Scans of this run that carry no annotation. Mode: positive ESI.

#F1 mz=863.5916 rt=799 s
[247.099, 0.111]
[291.080, 0.106]
[293.104, 0.151]
[305.096, 0.135]
[309.096, 0.265]
[311.114, 0.357]
[333.095, 0.177]
[351.108, 0.174]
[803.557, 0.198]
[859.606, 0.220]
[860.614, 0.101]
[860.661, 0.111]
[861.573, 1.000]
[863.587, 0.939]

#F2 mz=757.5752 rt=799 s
[403.261, 0.087]
[431.251, 0.072]
[432.257, 0.082]
[500.375, 0.071]
[515.384, 0.141]
[516.384, 0.055]
[544.376, 0.056]
[561.386, 0.056]
[645.441, 0.150]
[646.443, 0.104]
[753.516, 0.064]
[755.626, 0.064]
[755.684, 0.064]
[757.568, 1.000]

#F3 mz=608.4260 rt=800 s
[105.068, 0.054]
[587.496, 0.038]
[605.437, 0.085]
[605.541, 0.059]
[606.426, 0.113]
[608.422, 1.000]

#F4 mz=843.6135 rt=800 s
[262.179, 0.181]
[300.158, 0.164]
[305.147, 0.111]
[503.248, 0.101]
[504.247, 0.100]
[523.339, 0.081]
[565.240, 0.108]
[732.470, 0.091]
[761.605, 0.101]
[783.582, 0.324]
[784.575, 0.085]
[799.850, 0.087]
[841.721, 0.149]
[843.602, 1.000]

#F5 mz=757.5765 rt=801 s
[223.060, 0.048]
[403.259, 0.051]
[431.250, 0.107]
[432.240, 0.068]
[515.381, 0.114]
[516.382, 0.062]
[543.378, 0.040]
[544.364, 0.049]
[545.358, 0.048]
[645.445, 0.215]
[646.451, 0.082]
[754.618, 0.043]
[755.627, 0.043]
[757.570, 1.000]

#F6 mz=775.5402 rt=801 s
[122.108, 0.035]
[243.178, 0.064]
[495.218, 0.042]
[551.284, 0.048]
[552.292, 0.035]
[663.407, 0.095]
[664.417, 0.044]
[665.409, 0.055]
[719.473, 0.069]
[772.590, 0.047]
[773.502, 0.035]
[773.561, 0.038]
[773.685, 0.037]
[775.533, 1.000]

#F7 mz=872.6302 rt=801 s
[147.115, 0.093]
[306.191, 0.099]
[323.115, 0.144]
[374.195, 0.100]
[402.181, 0.130]
[420.199, 0.166]
[758.494, 0.146]
[760.494, 0.093]
[761.502, 0.111]
[812.593, 0.089]
[815.561, 0.164]
[869.753, 0.107]
[870.607, 0.426]
[872.622, 1.000]

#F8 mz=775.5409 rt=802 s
[166.091, 0.031]
[265.071, 0.042]
[267.086, 0.055]
[391.282, 0.040]
[495.227, 0.040]
[533.270, 0.062]
[551.272, 0.051]
[607.342, 0.040]
[663.411, 0.152]
[664.411, 0.044]
[665.417, 0.076]
[719.467, 0.034]
[772.621, 0.032]
[775.536, 1.000]

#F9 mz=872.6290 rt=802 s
[305.109, 0.079]
[316.155, 0.075]
[323.114, 0.125]
[325.122, 0.087]
[374.201, 0.074]
[375.200, 0.088]
[400.821, 0.129]
[701.475, 0.102]
[758.487, 0.074]
[760.519, 0.127]
[813.626, 0.106]
[816.563, 0.092]
[870.610, 0.635]
[872.621, 1.000]

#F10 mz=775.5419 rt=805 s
[175.072, 0.053]
[193.086, 0.050]
[221.079, 0.051]
[239.092, 0.057]
[267.087, 0.246]
[285.092, 0.130]
[551.281, 0.057]
[663.407, 0.158]
[665.414, 0.076]
[717.524, 0.076]
[718.531, 0.059]
[772.674, 0.054]
[773.599, 0.056]
[775.536, 1.000]

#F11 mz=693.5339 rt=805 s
[146.117, 0.062]
[301.743, 0.041]
[311.304, 0.033]
[411.275, 0.104]
[412.286, 0.041]
[463.255, 0.031]
[582.522, 0.044]
[595.496, 0.042]
[689.484, 0.031]
[690.511, 0.037]
[691.461, 0.096]
[691.628, 0.057]
[691.684, 0.070]
[693.530, 1.000]

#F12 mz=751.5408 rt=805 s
[183.066, 0.078]
[381.155, 0.068]
[495.298, 0.107]
[496.300, 0.060]
[497.302, 0.098]
[498.313, 0.062]
[709.377, 0.055]
[710.377, 0.100]
[711.381, 0.065]
[747.526, 0.055]
[748.534, 0.059]
[748.771, 0.058]
[749.495, 0.140]
[751.534, 1.000]

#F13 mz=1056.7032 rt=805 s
[221.192, 0.076]
[370.196, 0.053]
[395.121, 0.052]
[398.197, 0.096]
[399.208, 0.106]
[407.183, 0.056]
[416.215, 0.048]
[444.198, 0.095]
[462.214, 0.057]
[802.495, 0.052]
[996.664, 0.104]
[997.669, 0.065]
[1054.721, 0.053]
[1056.693, 1.000]

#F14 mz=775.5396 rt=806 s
[193.083, 0.066]
[221.080, 0.063]
[249.079, 0.073]
[265.070, 0.108]
[267.084, 0.188]
[285.102, 0.074]
[321.139, 0.066]
[391.275, 0.068]
[551.279, 0.084]
[605.381, 0.068]
[663.405, 0.236]
[718.530, 0.069]
[719.469, 0.067]
[775.532, 1.000]

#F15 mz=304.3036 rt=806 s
[212.238, 0.158]
[213.239, 0.047]
[302.192, 0.029]
[304.300, 1.000]

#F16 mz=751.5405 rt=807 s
[290.080, 0.084]
[313.274, 0.091]
[341.159, 0.120]
[421.208, 0.073]
[495.297, 0.168]
[496.301, 0.113]
[497.311, 0.259]
[709.377, 0.144]
[711.378, 0.103]
[747.590, 0.081]
[748.529, 0.103]
[749.514, 0.124]
[749.552, 0.111]
[751.534, 1.000]

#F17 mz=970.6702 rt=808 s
[344.189, 0.130]
[351.115, 0.207]
[352.113, 0.168]
[372.178, 0.122]
[400.169, 0.100]
[418.185, 0.248]
[419.189, 0.155]
[910.632, 0.125]
[912.647, 0.097]
[913.682, 0.130]
[914.690, 0.117]
[967.648, 0.125]
[968.720, 0.125]
[970.666, 1.000]

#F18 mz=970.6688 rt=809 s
[122.094, 0.093]
[333.098, 0.099]
[351.110, 0.146]
[354.180, 0.065]
[372.182, 0.114]
[400.172, 0.086]
[418.187, 0.198]
[419.185, 0.094]
[801.548, 0.102]
[802.543, 0.064]
[910.634, 0.154]
[911.642, 0.095]
[913.668, 0.091]
[970.659, 1.000]

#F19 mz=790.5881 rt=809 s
[175.151, 0.083]
[322.173, 0.078]
[348.180, 0.074]
[445.400, 0.089]
[465.246, 0.138]
[548.394, 0.123]
[549.391, 0.086]
[677.417, 0.127]
[678.458, 0.075]
[787.044, 0.086]
[788.602, 0.163]
[788.642, 0.197]
[788.778, 0.092]
[790.584, 1.000]

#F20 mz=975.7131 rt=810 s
[122.098, 0.100]
[261.109, 0.080]
[333.093, 0.077]
[351.103, 0.156]
[352.111, 0.097]
[420.199, 0.074]
[911.660, 0.079]
[913.677, 0.192]
[914.672, 0.077]
[970.661, 0.104]
[971.665, 0.544]
[972.672, 0.341]
[973.695, 1.000]
[975.708, 0.313]

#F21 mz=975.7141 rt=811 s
[351.107, 0.108]
[372.174, 0.050]
[383.175, 0.047]
[400.174, 0.064]
[420.193, 0.048]
[802.595, 0.048]
[859.511, 0.050]
[911.630, 0.072]
[913.665, 0.110]
[914.667, 0.082]
[917.664, 0.052]
[971.655, 0.423]
[972.665, 0.397]
[973.690, 1.000]

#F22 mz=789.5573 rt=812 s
[279.088, 0.699]
[280.083, 0.354]
[295.124, 0.291]
[349.176, 0.294]
[376.171, 0.310]
[502.420, 0.304]
[548.387, 0.633]
[677.416, 0.743]
[678.448, 0.601]
[679.411, 0.361]
[785.566, 0.335]
[786.580, 1.000]
[786.744, 0.370]
[787.587, 0.883]

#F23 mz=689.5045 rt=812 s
[133.104, 0.052]
[353.111, 0.039]
[465.241, 0.152]
[466.245, 0.068]
[467.247, 0.042]
[577.365, 0.124]
[578.366, 0.119]
[685.355, 0.055]
[686.345, 0.043]
[686.391, 0.050]
[686.644, 0.064]
[687.512, 0.423]
[687.646, 0.092]
[689.496, 1.000]

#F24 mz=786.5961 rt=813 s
[122.095, 0.742]
[123.096, 0.360]
[235.099, 0.348]
[279.086, 0.475]
[280.090, 0.348]
[297.098, 0.627]
[348.181, 0.426]
[617.401, 0.484]
[672.435, 0.504]
[674.451, 0.574]
[677.423, 1.000]
[678.446, 0.971]
[679.431, 0.414]
[784.568, 0.898]

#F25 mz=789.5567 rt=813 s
[235.094, 0.360]
[279.085, 0.474]
[281.090, 0.172]
[505.276, 0.282]
[549.388, 0.217]
[562.333, 0.247]
[565.294, 0.214]
[674.458, 0.266]
[677.420, 0.671]
[678.432, 0.425]
[679.436, 0.274]
[729.524, 0.231]
[786.579, 1.000]
[787.584, 0.613]

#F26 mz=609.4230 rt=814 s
[201.151, 0.838]
[372.218, 0.868]
[379.853, 0.838]
[441.231, 0.618]
[479.279, 0.603]
[555.963, 0.897]
[606.387, 0.677]
[606.453, 0.632]
[607.190, 1.000]
[607.388, 0.956]
[607.423, 0.956]
[607.475, 0.647]
[607.694, 0.559]

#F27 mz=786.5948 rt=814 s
[207.101, 0.294]
[235.093, 0.399]
[279.083, 0.706]
[353.159, 0.214]
[505.274, 0.283]
[547.273, 0.194]
[565.294, 0.240]
[617.398, 0.194]
[674.458, 0.397]
[677.418, 1.000]
[678.423, 0.312]
[729.528, 0.296]
[784.562, 0.401]
[784.640, 0.203]

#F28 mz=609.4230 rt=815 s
[369.207, 0.311]
[441.220, 1.000]
[443.223, 0.258]
[569.453, 0.331]
[606.333, 0.431]
[606.571, 0.503]
[607.371, 0.642]
[607.433, 0.331]
[607.574, 0.431]

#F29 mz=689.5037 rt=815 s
[177.151, 0.231]
[194.045, 0.231]
[202.092, 0.243]
[231.209, 0.183]
[378.770, 0.255]
[465.247, 0.904]
[466.242, 0.195]
[577.371, 1.000]
[578.375, 0.785]
[579.372, 0.637]
[580.389, 0.219]
[686.563, 0.391]
[687.360, 0.398]
[687.518, 0.578]

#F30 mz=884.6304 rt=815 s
[122.098, 0.647]
[282.140, 0.681]
[302.162, 0.739]
[328.148, 0.765]
[329.155, 0.706]
[347.173, 0.513]
[374.163, 1.000]
[392.167, 0.908]
[748.736, 0.664]
[772.484, 0.613]
[824.593, 0.966]
[825.596, 0.765]
[881.589, 0.983]
[881.635, 0.882]

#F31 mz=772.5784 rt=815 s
[54.945, 0.131]
[165.089, 0.133]
[166.094, 0.142]
[279.157, 0.171]
[283.093, 0.140]
[335.220, 0.169]
[391.281, 1.000]
[392.275, 0.467]
[519.358, 0.287]
[536.388, 0.218]
[605.418, 0.138]
[769.743, 0.255]
[770.568, 0.138]
[770.741, 0.133]

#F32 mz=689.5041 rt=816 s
[128.104, 0.049]
[149.060, 0.051]
[167.070, 0.055]
[465.243, 0.127]
[467.262, 0.172]
[521.311, 0.050]
[577.372, 0.310]
[578.371, 0.117]
[579.386, 0.200]
[580.389, 0.086]
[686.659, 0.066]
[687.463, 0.104]
[687.551, 0.072]
[689.495, 1.000]

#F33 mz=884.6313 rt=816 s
[118.122, 0.063]
[122.097, 0.075]
[146.119, 0.071]
[284.166, 0.063]
[328.154, 0.098]
[374.160, 0.135]
[375.161, 0.071]
[824.592, 0.109]
[825.598, 0.066]
[881.616, 0.056]
[881.670, 0.074]
[881.721, 0.074]
[882.630, 0.048]
[884.621, 1.000]

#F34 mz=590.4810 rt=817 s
[153.128, 0.107]
[308.296, 0.055]
[310.309, 0.055]
[348.246, 0.076]
[454.184, 0.072]
[525.230, 0.053]
[587.419, 0.076]
[588.416, 0.050]
[588.557, 0.052]
[588.844, 0.052]
[590.476, 1.000]

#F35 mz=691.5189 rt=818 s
[355.132, 0.024]
[447.226, 0.026]
[449.253, 0.022]
[467.261, 0.058]
[505.321, 0.037]
[577.375, 0.045]
[578.373, 0.039]
[579.386, 0.167]
[580.386, 0.042]
[581.403, 0.032]
[632.530, 0.024]
[689.492, 0.234]
[689.662, 0.028]
[691.511, 1.000]

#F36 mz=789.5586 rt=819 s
[207.101, 0.067]
[233.083, 0.046]
[235.096, 0.044]
[251.091, 0.047]
[261.076, 0.052]
[279.086, 0.354]
[297.097, 0.140]
[617.401, 0.118]
[677.423, 0.073]
[729.527, 0.155]
[730.530, 0.078]
[786.583, 0.084]
[787.588, 0.075]
[789.549, 1.000]

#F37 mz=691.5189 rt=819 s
[465.251, 0.072]
[467.259, 0.071]
[577.367, 0.056]
[578.373, 0.063]
[579.386, 0.166]
[580.399, 0.085]
[687.511, 0.031]
[687.532, 0.027]
[688.371, 0.028]
[688.546, 0.035]
[688.701, 0.047]
[689.496, 0.266]
[689.681, 0.031]
[691.511, 1.000]

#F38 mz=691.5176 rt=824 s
[353.122, 0.089]
[447.232, 0.058]
[465.249, 0.177]
[466.244, 0.044]
[467.260, 0.089]
[577.373, 0.508]
[578.374, 0.275]
[579.390, 0.223]
[580.390, 0.119]
[581.404, 0.046]
[688.518, 0.078]
[688.671, 0.071]
[689.495, 1.000]
[691.512, 0.935]

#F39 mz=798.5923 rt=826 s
[172.119, 0.068]
[239.055, 0.092]
[317.210, 0.089]
[355.075, 0.068]
[585.367, 0.073]
[686.460, 0.241]
[687.465, 0.214]
[794.669, 0.070]
[795.599, 0.162]
[795.657, 0.136]
[795.769, 0.093]
[796.516, 0.072]
[796.599, 0.086]
[798.585, 1.000]

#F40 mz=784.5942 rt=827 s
[145.065, 0.086]
[217.092, 0.088]
[233.082, 0.247]
[251.090, 0.209]
[261.077, 0.106]
[269.103, 0.089]
[279.087, 1.000]
[280.085, 0.105]
[297.095, 0.497]
[505.272, 0.144]
[617.403, 0.180]
[677.421, 0.121]
[729.529, 0.245]
[782.644, 0.105]

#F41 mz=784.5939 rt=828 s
[187.073, 0.146]
[205.085, 0.285]
[207.100, 0.179]
[217.082, 0.141]
[233.083, 0.328]
[235.095, 0.298]
[236.103, 0.128]
[251.093, 0.252]
[261.073, 0.177]
[279.086, 1.000]
[297.098, 0.360]
[505.270, 0.149]
[729.518, 0.377]
[782.526, 0.135]

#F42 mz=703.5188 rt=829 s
[367.141, 0.026]
[461.249, 0.046]
[462.265, 0.018]
[479.262, 0.133]
[480.262, 0.040]
[555.225, 0.015]
[591.385, 0.278]
[592.392, 0.088]
[593.396, 0.028]
[681.953, 0.015]
[700.551, 0.024]
[700.670, 0.023]
[701.523, 0.024]
[703.511, 1.000]

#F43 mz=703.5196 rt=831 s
[367.136, 0.029]
[461.248, 0.043]
[479.263, 0.143]
[480.263, 0.037]
[481.268, 0.010]
[517.315, 0.015]
[535.320, 0.014]
[591.388, 0.396]
[592.391, 0.102]
[593.398, 0.038]
[594.392, 0.013]
[647.450, 0.013]
[701.554, 0.014]
[703.512, 1.000]

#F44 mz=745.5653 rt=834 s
[122.096, 0.102]
[146.114, 0.062]
[233.005, 0.057]
[236.094, 0.056]
[709.372, 0.043]
[741.722, 0.040]
[742.464, 0.053]
[742.575, 0.042]
[742.734, 0.062]
[743.369, 0.077]
[743.546, 0.070]
[743.664, 0.081]
[745.556, 1.000]

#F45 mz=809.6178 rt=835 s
[128.120, 0.091]
[128.901, 0.089]
[130.159, 0.137]
[146.115, 0.151]
[209.078, 0.171]
[235.093, 0.089]
[527.352, 0.144]
[568.352, 0.095]
[591.399, 0.111]
[703.503, 0.128]
[741.449, 0.089]
[805.592, 0.103]
[807.578, 0.102]
[809.612, 1.000]

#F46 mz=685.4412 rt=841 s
[685.356, 0.176]
[685.435, 1.000]

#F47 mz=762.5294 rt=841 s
[100.077, 0.078]
[383.141, 0.129]
[439.206, 0.194]
[495.267, 0.756]
[496.268, 0.143]
[497.310, 0.072]
[551.328, 0.486]
[552.329, 0.182]
[607.385, 0.286]
[608.400, 0.097]
[663.454, 1.000]
[663.565, 0.074]
[664.455, 0.667]
[665.466, 0.232]

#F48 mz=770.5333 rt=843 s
[92.050, 0.067]
[108.081, 1.000]
[109.079, 0.117]
[111.091, 0.036]
[495.271, 0.055]
[551.329, 0.061]
[607.403, 0.039]
[663.452, 0.173]
[664.455, 0.082]
[665.484, 0.041]
[725.371, 0.095]
[727.373, 0.216]
[728.374, 0.114]
[768.764, 0.037]

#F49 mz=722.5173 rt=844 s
[439.201, 0.050]
[440.201, 0.011]
[495.264, 0.115]
[496.268, 0.038]
[497.271, 0.011]
[551.327, 0.080]
[552.331, 0.029]
[607.383, 0.018]
[663.452, 0.173]
[664.452, 0.057]
[665.461, 0.017]
[685.434, 1.000]
[686.437, 0.239]
[722.520, 0.013]

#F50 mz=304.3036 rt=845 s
[91.054, 0.036]
[212.237, 0.121]
[304.301, 1.000]

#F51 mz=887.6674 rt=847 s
[224.149, 0.093]
[225.141, 0.151]
[225.201, 0.085]
[227.152, 0.141]
[229.140, 0.071]
[231.092, 0.069]
[304.940, 0.063]
[407.979, 0.064]
[664.410, 0.072]
[775.532, 0.169]
[776.539, 0.173]
[777.538, 0.069]
[885.653, 0.137]
[887.658, 1.000]

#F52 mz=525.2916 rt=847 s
[522.597, 0.202]
[523.207, 0.092]
[523.270, 0.210]
[523.608, 0.097]
[525.289, 1.000]

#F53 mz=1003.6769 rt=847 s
[285.113, 0.129]
[337.125, 0.138]
[350.134, 0.114]
[377.126, 0.093]
[675.425, 0.082]
[832.538, 0.087]
[834.529, 0.093]
[888.584, 0.094]
[891.546, 0.098]
[945.647, 0.100]
[999.692, 0.091]
[1000.709, 0.488]
[1001.720, 0.363]
[1003.668, 1.000]

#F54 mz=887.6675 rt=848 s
[225.139, 0.056]
[227.155, 0.081]
[609.282, 0.031]
[610.255, 0.028]
[663.407, 0.041]
[773.541, 0.030]
[774.511, 0.035]
[775.532, 0.151]
[776.531, 0.093]
[777.541, 0.043]
[829.630, 0.031]
[883.573, 0.029]
[885.641, 0.103]
[887.655, 1.000]

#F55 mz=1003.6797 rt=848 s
[164.083, 0.103]
[227.213, 0.083]
[331.115, 0.096]
[337.126, 0.151]
[377.122, 0.271]
[395.132, 0.113]
[831.528, 0.106]
[837.472, 0.168]
[943.655, 0.188]
[945.630, 0.092]
[1000.705, 0.270]
[1001.712, 0.491]
[1001.937, 0.086]
[1003.667, 1.000]

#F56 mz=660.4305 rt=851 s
[406.211, 0.044]
[415.120, 0.042]
[420.216, 0.079]
[439.201, 0.057]
[495.272, 0.107]
[590.440, 0.044]
[641.360, 0.042]
[657.365, 0.232]
[657.507, 0.050]
[657.578, 0.043]
[658.374, 0.170]
[658.451, 0.049]
[658.493, 0.055]
[660.421, 1.000]

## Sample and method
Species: Cyanobacteria
Instrument: maXis
Preparation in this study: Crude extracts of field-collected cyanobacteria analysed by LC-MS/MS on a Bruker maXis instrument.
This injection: material: field-collected marine cyanobacteria crude extract; method: maXis LC-MS/MS
Data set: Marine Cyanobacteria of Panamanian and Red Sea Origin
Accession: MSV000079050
